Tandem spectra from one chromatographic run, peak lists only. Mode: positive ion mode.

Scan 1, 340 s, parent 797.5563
407.329 100
191.176 98
199.145 92
109.099 80
137.092 74
113.094 68
155.105 53
425.339 49
245.152 48
203.176 47
173.118 39
453.334 34
217.156 32
185.130 30

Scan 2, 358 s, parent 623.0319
540.004 100
623.031 96
477.988 41
558.015 34
393.968 24
475.993 21
455.987 19
415.972 14
413.977 14
331.953 13
541.009 11
351.959 9
289.942 8
457.983 7

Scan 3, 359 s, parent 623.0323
540.005 100
623.030 94
477.987 38
558.015 34
475.992 21
393.968 21
455.987 20
413.975 15
541.008 13
415.970 13
331.952 11
457.980 8
351.957 8
289.942 5

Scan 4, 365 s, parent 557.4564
557.451 100
147.114 20
105.067 18
189.161 18
119.082 13
539.448 13
197.131 13
317.242 13
145.100 13
521.435 13
175.143 13
161.129 12
305.241 12
215.179 11

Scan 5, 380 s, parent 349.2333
349.234 100
107.082 13
143.079 12
97.096 9
131.079 7
205.085 7
209.112 7
123.087 7
105.065 7
148.067 7
202.113 7
191.915 6
307.239 6
165.158 6

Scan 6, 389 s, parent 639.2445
184.071 100
639.240 38
341.208 19
347.213 19
133.100 11
579.233 11
279.224 9
319.228 8
637.430 8
580.229 8
480.401 7
342.207 7
259.210 7
622.231 7

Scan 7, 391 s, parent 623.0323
540.005 100
623.031 100
477.990 39
558.016 30
475.992 22
393.968 22
455.986 19
413.976 14
415.972 13
541.009 12
331.951 9
289.942 7
457.983 7
351.958 6

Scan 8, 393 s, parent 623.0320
623.032 100
540.006 99
477.988 39
558.016 35
475.993 23
393.969 22
455.987 19
415.973 16
541.008 15
413.976 15
331.953 14
351.959 11
289.941 6
457.982 6

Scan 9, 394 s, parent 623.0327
623.031 100
540.006 93
558.016 36
477.989 34
393.970 20
475.993 20
455.986 19
415.972 13
413.973 13
331.953 11
541.008 11
351.961 8
289.940 6
457.981 5

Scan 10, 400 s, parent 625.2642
622.028 100
623.032 37
625.265 26
540.005 18
607.253 15
547.233 9
623.249 9
545.217 8
477.988 8
558.016 8
548.239 7
393.968 7
575.228 6
541.009 5

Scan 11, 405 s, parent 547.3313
375.170 100
319.106 43
376.175 26
431.233 22
263.045 15
509.275 10
320.110 10
432.235 6
487.295 5
393.184 3
264.048 3
377.177 3
488.304 2

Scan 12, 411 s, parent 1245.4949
623.251 100
624.250 41
605.242 14
606.240 8
625.258 7
609.269 4
610.268 4
626.286 2
607.242 2
645.218 2
577.516 2

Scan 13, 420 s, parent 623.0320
623.033 100
540.006 99
606.271 89
477.990 38
558.016 31
607.274 30
530.255 27
546.248 26
547.253 26
393.970 22
501.227 21
475.993 21
455.985 18
520.270 15

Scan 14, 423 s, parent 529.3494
229.118 100
261.145 28
329.205 22
230.120 21
217.117 17
175.107 13
465.295 11
133.099 10
479.312 10
527.335 10
527.433 10
311.195 10
397.239 10
189.162 10

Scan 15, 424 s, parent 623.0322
623.031 100
540.005 91
477.989 33
558.016 28
475.993 19
393.970 18
455.986 17
331.952 12
413.975 11
415.970 11
541.009 9
351.957 8
289.941 5
353.954 4

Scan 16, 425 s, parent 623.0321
623.031 100
540.004 90
558.015 34
477.988 31
393.969 20
455.985 19
475.993 19
413.976 13
331.952 13
415.971 11
541.008 10
351.958 7
289.943 6
478.988 5

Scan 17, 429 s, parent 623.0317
540.006 100
623.032 96
477.988 36
558.017 33
475.992 23
455.985 20
393.970 19
413.976 14
541.010 13
415.971 13
351.959 11
331.952 10
593.239 10
565.244 10

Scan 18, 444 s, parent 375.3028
375.301 100
249.161 76
250.169 59
209.130 34
235.147 29
223.143 20
197.130 15
251.170 13
225.163 12
221.127 12
161.132 11
157.096 11
181.097 9
195.114 8

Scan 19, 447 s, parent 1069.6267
609.270 100
610.273 38
607.254 11
591.259 9
611.277 7
608.256 3
592.267 3

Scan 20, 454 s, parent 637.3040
581.243 100
552.271 64
337.022 62
393.084 50
525.181 48
635.288 38
582.246 34
637.301 28
147.113 22
553.274 20
551.267 16
579.260 15
526.190 14
394.091 12

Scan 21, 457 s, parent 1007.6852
593.275 100
594.277 46
595.279 12
497.358 5
338.217 4
182.086 4
273.183 4
509.361 4
507.349 3
1005.653 3
249.182 3
120.085 3
278.211 3
337.158 3

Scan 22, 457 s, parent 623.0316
540.005 100
623.031 92
477.988 46
558.017 33
393.970 27
475.992 24
455.986 22
413.976 16
415.971 15
331.953 15
541.007 11
351.959 10
545.253 9
289.941 6

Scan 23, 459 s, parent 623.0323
623.032 100
540.006 99
477.989 38
558.016 30
475.994 21
393.969 20
455.988 17
415.972 16
413.978 14
541.007 11
331.954 11
621.266 11
351.959 9
457.983 7

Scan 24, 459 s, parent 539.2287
479.206 100
437.193 56
539.229 53
521.219 50
462.203 36
480.213 29
522.221 23
463.208 14
507.201 12
537.361 10
438.205 9
481.204 7
465.207 7
251.200 6

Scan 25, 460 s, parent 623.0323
623.032 100
540.005 95
477.988 37
558.016 31
475.993 21
393.967 21
455.988 18
413.976 18
415.971 14
331.952 12
541.008 10
351.959 8
289.943 7
353.954 6

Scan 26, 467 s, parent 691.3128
691.312 100
631.289 12
593.276 11
632.296 6
594.280 6
592.259 3
533.258 3
505.219 2
595.464 2
689.443 2
461.226 2
460.229 2
575.268 2
595.280 2

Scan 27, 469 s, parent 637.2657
635.285 100
550.254 41
637.266 25
491.206 22
575.265 22
576.267 14
551.260 14
477.228 9
577.250 7
492.212 6
493.220 6
506.259 6
635.432 5
462.230 5

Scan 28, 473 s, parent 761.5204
184.071 100
429.371 47
411.361 38
189.110 15
412.364 15
430.374 14
185.074 7
315.143 7
125.093 4
171.099 3
573.486 3
297.135 2
575.502 2

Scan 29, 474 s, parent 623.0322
623.032 100
540.006 93
477.988 40
558.017 34
475.994 22
393.970 20
455.987 19
413.976 15
415.973 13
621.270 13
331.952 12
561.247 11
541.006 10
351.959 9

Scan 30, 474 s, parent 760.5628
184.071 100
138.089 15
272.257 13
290.247 10
308.255 8
274.249 6
257.225 6
185.074 6
275.236 6
273.221 6
156.099 5
278.249 4
126.089 4
291.238 4

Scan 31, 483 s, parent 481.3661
133.063 100
421.345 79
481.364 63
439.360 56
109.098 39
205.193 33
149.130 32
123.114 31
95.084 31
119.082 30
135.115 28
175.107 25
177.162 25
133.099 24

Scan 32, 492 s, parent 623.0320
623.033 100
540.006 95
477.990 41
558.018 33
475.994 23
393.970 21
455.987 19
415.972 16
413.976 13
541.012 12
331.953 12
351.961 10
457.983 7
289.942 6

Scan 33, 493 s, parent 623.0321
540.006 100
623.033 88
477.990 38
558.015 34
475.993 24
393.971 21
455.987 20
413.977 14
331.952 12
541.009 12
415.973 12
351.959 10
289.943 8
457.985 7

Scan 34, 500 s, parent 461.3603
109.098 100
205.192 95
221.150 94
163.145 93
219.209 86
149.129 67
95.083 66
165.088 51
135.115 47
175.145 47
121.099 46
137.129 38
123.114 35
220.212 32

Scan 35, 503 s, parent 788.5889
184.071 100
300.288 41
138.088 40
290.245 29
257.224 20
308.257 19
274.250 17
275.236 17
273.220 16
278.246 15
292.260 14
156.099 12
291.230 11
608.523 9

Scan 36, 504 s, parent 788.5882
184.071 100
138.089 20
300.289 15
274.249 10
290.245 9
257.223 8
185.073 8
593.269 8
308.255 6
275.232 6
278.244 6
126.087 6
273.219 6
301.290 5

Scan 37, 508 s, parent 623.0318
540.006 100
623.032 96
561.285 55
621.306 54
477.988 39
558.017 34
475.993 22
393.971 20
562.290 19
455.986 19
413.976 13
415.972 13
541.009 13
331.952 12

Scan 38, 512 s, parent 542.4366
158.079 100
140.068 71
176.090 46
542.440 41
524.430 34
97.062 11
141.053 10
128.067 10
159.083 9
506.422 8
525.435 8
112.073 8
98.057 7
217.156 6

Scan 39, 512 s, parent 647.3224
647.322 100
592.267 28
593.275 25
533.254 15
587.299 14
459.218 9
534.253 7
588.305 7
594.279 6
460.223 5
532.248 4
461.231 3
645.486 3
595.277 2

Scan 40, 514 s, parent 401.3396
135.114 100
275.271 68
401.340 39
163.146 35
177.162 26
107.083 25
149.129 25
121.100 23
276.277 15
191.177 15
109.098 15
133.099 9
189.161 8
95.083 8

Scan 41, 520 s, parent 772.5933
292.262 100
184.072 83
280.263 34
310.274 27
264.267 27
290.247 25
300.290 22
592.528 21
293.261 20
574.522 17
263.235 15
195.000 14
308.254 14
282.276 14

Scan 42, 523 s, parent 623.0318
540.005 100
623.032 82
477.989 39
558.018 33
393.969 21
455.986 19
475.993 18
415.972 15
413.976 14
541.008 12
331.953 11
351.959 8
289.942 7
457.981 6

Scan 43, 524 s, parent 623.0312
540.005 100
623.032 100
477.989 34
558.016 32
475.994 22
393.970 22
455.988 20
413.977 12
331.953 12
415.972 11
541.011 11
289.942 7
457.982 7
351.959 6

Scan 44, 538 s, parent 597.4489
597.448 100
411.359 21
412.361 6
487.376 4
443.349 4
409.349 3
272.112 3
594.287 2
391.329 2
554.429 2
469.368 2
579.424 2
444.348 2
580.488 2

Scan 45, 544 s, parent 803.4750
593.274 100
801.456 47
533.255 47
592.268 41
594.277 36
803.469 18
534.258 15
595.283 8
535.262 5
492.173 3
472.145 2

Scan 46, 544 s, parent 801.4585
593.274 100
533.253 47
801.460 46
592.268 40
594.277 32
534.256 16
492.174 9
595.282 7
472.148 5
535.261 3
432.154 2
184.070 2

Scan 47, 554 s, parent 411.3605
411.359 100
157.097 18
213.164 14
171.114 14
159.116 11
147.080 11
109.096 10
189.156 9
119.083 9
98.105 8
253.192 8
409.339 8
313.249 7
105.072 7

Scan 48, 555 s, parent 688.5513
181.120 100
301.179 50
183.134 14
163.108 11
319.188 10
231.097 10
302.183 9
182.125 7
111.040 7
273.179 6
347.184 5
177.127 5
203.104 5
565.458 5

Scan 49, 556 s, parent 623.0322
540.005 100
623.032 94
477.989 41
558.015 34
455.985 20
475.991 20
393.969 19
413.977 14
541.008 13
415.972 13
331.953 11
351.958 9
181.119 6
287.948 6

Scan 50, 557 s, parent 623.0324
540.005 100
623.031 95
477.988 47
558.018 35
393.969 23
475.992 20
455.987 20
413.975 17
415.971 15
541.007 13
331.952 12
351.955 10
289.941 9
457.979 7

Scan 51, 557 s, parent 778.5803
778.580 100
184.071 12
185.073 1
161.130 1
355.074 1
107.083 1
133.098 1
421.197 1
348.272 1
496.325 1
503.239 1
187.139 1
259.146 1
189.087 1

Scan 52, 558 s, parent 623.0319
540.005 100
623.032 97
477.988 42
558.014 38
475.994 27
455.987 21
393.968 20
413.974 18
415.970 16
331.950 14
541.006 13
351.959 11
457.983 8
395.966 6

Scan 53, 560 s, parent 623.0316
623.033 100
540.005 99
477.987 38
558.017 30
475.993 24
393.969 23
455.987 18
413.973 13
331.951 12
415.969 11
541.009 10
289.939 8
351.956 8
457.982 6

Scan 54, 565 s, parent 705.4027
705.400 100
645.377 23
646.381 9
593.282 4
647.385 3
135.113 2
673.377 2
594.264 2
533.258 2
677.412 2
447.212 2
461.237 1
506.218 1
179.100 1

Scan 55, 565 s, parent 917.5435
593.275 100
520.244 62
917.540 53
592.266 50
901.546 49
605.242 46
533.260 44
625.266 38
591.258 34
594.281 30
623.255 30
607.258 25
902.552 25
581.237 24

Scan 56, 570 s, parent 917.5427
593.276 100
915.604 94
592.266 52
520.245 50
917.543 36
533.255 33
594.279 26
548.275 26
659.360 22
591.263 18
899.533 17
801.457 16
817.461 15
534.259 14

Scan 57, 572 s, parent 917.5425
593.275 100
917.540 80
915.602 76
520.245 63
592.265 47
594.275 42
623.246 36
591.264 36
533.251 35
639.252 31
548.279 31
801.456 30
901.541 30
579.219 23

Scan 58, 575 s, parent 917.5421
593.276 100
591.257 67
592.259 59
773.423 35
623.246 33
705.327 31
594.280 28
899.524 27
609.274 26
520.244 25
901.549 21
607.261 20
575.268 20
608.263 20

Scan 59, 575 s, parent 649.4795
649.481 100
468.356 23
204.111 18
469.357 7
647.470 4
149.131 3
647.524 3
185.055 2
131.083 2
193.124 2
222.120 2
243.091 2
191.173 2
97.097 2

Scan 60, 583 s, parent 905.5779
627.281 100
905.580 87
567.260 42
626.272 30
593.273 28
628.283 24
903.559 18
569.202 12
885.553 11
568.265 11
592.263 10
886.570 9
631.252 8
629.227 8

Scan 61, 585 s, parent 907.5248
569.203 100
629.225 75
570.206 50
630.224 33
631.232 22
628.216 21
597.199 20
571.204 15
601.229 11
598.207 10
904.576 10
903.569 9
541.206 9
886.554 8

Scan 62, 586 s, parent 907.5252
569.204 100
631.248 74
629.225 64
905.571 61
627.281 57
903.564 55
904.566 52
570.211 51
886.554 38
593.273 35
632.253 29
630.233 27
533.254 27
626.271 25

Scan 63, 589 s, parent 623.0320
540.006 100
623.031 93
558.019 30
477.994 27
393.972 27
475.990 23
541.012 18
455.986 14
415.975 14
413.976 12
331.953 12
457.984 10
351.957 9
353.955 7

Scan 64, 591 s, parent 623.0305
623.032 100
540.005 94
477.989 33
393.969 32
475.993 25
413.974 22
558.014 22
455.988 21
351.961 14
289.945 13
541.011 11
331.956 10
415.971 10
204.973 9

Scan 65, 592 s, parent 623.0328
540.006 100
623.034 82
477.990 54
558.022 36
475.994 27
393.969 20
331.949 20
405.369 20
455.990 14
413.976 14
415.971 13
541.010 10
289.941 10
269.933 9

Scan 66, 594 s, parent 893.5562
539.240 100
540.241 34
893.555 17
615.257 15
616.258 7
541.246 4
161.129 3
538.228 2
597.243 2
891.538 2
542.236 2

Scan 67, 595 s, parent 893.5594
539.242 100
540.245 35
615.256 18
893.560 12
583.231 6
616.262 6
541.248 5
538.237 2
614.256 2

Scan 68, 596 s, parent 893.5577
539.240 100
540.244 36
615.255 15
893.557 9
541.249 5
616.260 5
583.232 5
542.245 2
614.250 2
538.231 2

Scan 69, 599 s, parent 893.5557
539.241 100
540.245 38
615.257 17
893.553 13
541.243 5
616.263 5
583.232 3
614.249 2

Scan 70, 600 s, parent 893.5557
539.241 100
540.243 32
615.258 17
893.555 15
616.264 7
541.246 6
583.231 3
538.238 2
584.235 2
614.248 2

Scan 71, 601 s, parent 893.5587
539.240 100
540.243 37
615.257 15
893.557 12
541.243 6
616.258 5
614.247 2
583.231 2

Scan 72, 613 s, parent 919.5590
691.313 100
919.557 64
593.279 58
903.567 54
692.312 46
594.279 36
673.301 35
693.327 30
901.549 29
902.539 28
679.311 27
591.255 26
635.280 24
621.235 23

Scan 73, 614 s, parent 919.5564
919.560 100
691.309 90
593.276 52
692.316 32
635.285 30
903.567 25
901.549 25
673.305 24
902.554 24
693.323 23
267.153 23
608.266 21
591.250 15
609.283 15

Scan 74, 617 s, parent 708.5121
551.328 100
495.264 91
607.392 76
663.454 48
608.396 34
552.333 33
496.269 27
664.456 20
439.203 15
553.335 7
609.397 7
497.271 6
665.463 4
383.141 3

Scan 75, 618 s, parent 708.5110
551.327 100
495.264 93
607.390 79
663.452 46
552.330 35
608.394 31
496.268 27
664.454 19
439.202 18
609.396 8
553.334 7
665.457 5
440.205 4
497.268 4

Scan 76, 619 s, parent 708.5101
551.327 100
495.264 99
607.389 77
663.452 45
552.330 33
608.392 30
496.267 30
664.455 21
439.201 20
553.333 7
609.396 6
497.270 5
665.461 5
440.206 5

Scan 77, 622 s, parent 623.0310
623.033 100
540.011 90
477.988 54
393.976 44
558.018 40
475.992 27
455.986 25
413.974 18
415.969 16
373.966 12
331.956 9
541.019 8
290.930 8
125.986 8

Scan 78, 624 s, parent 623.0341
623.034 100
540.004 99
477.989 41
558.022 37
393.970 31
415.974 20
541.014 18
455.991 16
457.979 16
475.994 15
331.954 14
413.969 10
373.968 9
478.991 8

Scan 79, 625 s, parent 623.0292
540.006 100
623.029 88
477.993 45
558.017 45
393.968 37
413.973 30
455.987 30
475.994 21
541.010 14
349.964 14
331.950 13
267.941 12
456.985 12
416.962 10

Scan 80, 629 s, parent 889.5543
611.249 100
593.275 57
889.553 52
551.226 50
610.241 28
612.252 28
594.279 27
887.575 25
609.276 24
552.227 14
592.267 11
549.251 11
613.257 9
533.261 8

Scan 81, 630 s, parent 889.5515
611.251 100
593.275 67
551.229 54
889.547 51
612.253 29
610.247 27
594.281 23
592.267 18
887.572 14
609.276 13
552.235 13
595.290 11
533.260 10
553.236 8

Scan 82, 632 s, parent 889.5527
593.275 100
889.561 39
611.247 39
592.267 37
887.579 27
539.238 27
594.282 21
533.254 21
610.247 15
551.227 14
612.257 14
872.548 12
608.243 9
609.273 8

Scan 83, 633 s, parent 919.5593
919.555 100
578.289 74
901.546 52
622.276 51
506.265 44
917.545 36
591.257 35
563.267 35
641.299 34
579.292 33
651.271 29
604.275 28
635.280 27
491.241 26

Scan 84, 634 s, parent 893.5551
539.242 100
540.247 64
615.258 40
893.547 23
616.269 10
583.247 9
890.594 9
682.629 8
541.239 8
665.621 8
97.099 7
239.092 6
538.241 5
617.247 5

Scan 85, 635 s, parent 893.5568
539.242 100
540.245 45
615.260 34
893.558 29
616.255 18
891.579 9
889.581 8
583.236 7
541.243 6
890.579 6
614.234 6
610.280 6
552.275 5
664.631 5

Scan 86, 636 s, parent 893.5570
539.243 100
615.257 49
540.245 46
893.551 37
541.249 23
890.581 13
616.260 13
889.581 12
595.279 11
592.271 8
534.261 7
611.276 7
612.283 6
594.289 6

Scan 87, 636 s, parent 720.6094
720.612 100
120.964 8
624.508 7
718.579 7
621.486 6
411.361 6
619.469 5
718.466 5
577.527 5
718.646 5
151.071 4
623.508 4
700.592 4
578.530 4

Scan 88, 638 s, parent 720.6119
720.609 100
718.594 18
619.473 7
598.483 7
265.254 7
621.487 6
463.341 6
239.236 6
189.161 5
461.202 5
578.505 5
133.093 5
575.493 5
718.650 5

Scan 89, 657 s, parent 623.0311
540.003 100
623.029 77
477.991 24
455.976 24
540.999 19
558.017 18
393.977 18
287.948 14
415.973 12
351.960 12
475.992 11
394.967 10
331.948 8
269.930 8

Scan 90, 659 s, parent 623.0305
540.006 100
623.032 90
558.014 34
455.988 30
477.990 27
475.989 23
393.965 22
291.943 14
478.981 13
329.957 10
414.974 10
125.990 10
334.939 9
270.923 9

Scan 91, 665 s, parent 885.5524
885.559 100
575.268 28
593.282 19
515.257 14
594.281 11
608.268 8
576.277 8
131.087 7
609.282 7
825.509 7
868.569 7
547.256 6
354.263 6
371.255 6

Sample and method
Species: Atta texana
MS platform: maXis
Study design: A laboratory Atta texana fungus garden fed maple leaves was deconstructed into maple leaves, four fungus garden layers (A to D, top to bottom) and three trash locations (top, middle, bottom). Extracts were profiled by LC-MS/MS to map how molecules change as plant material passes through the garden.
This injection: method: C18 reversed phase LC, maXis Q-TOF, ESI positive; extract: dichloromethane-methanol (2:1); setting: fungus garden layer A; material: fungus garden
Study: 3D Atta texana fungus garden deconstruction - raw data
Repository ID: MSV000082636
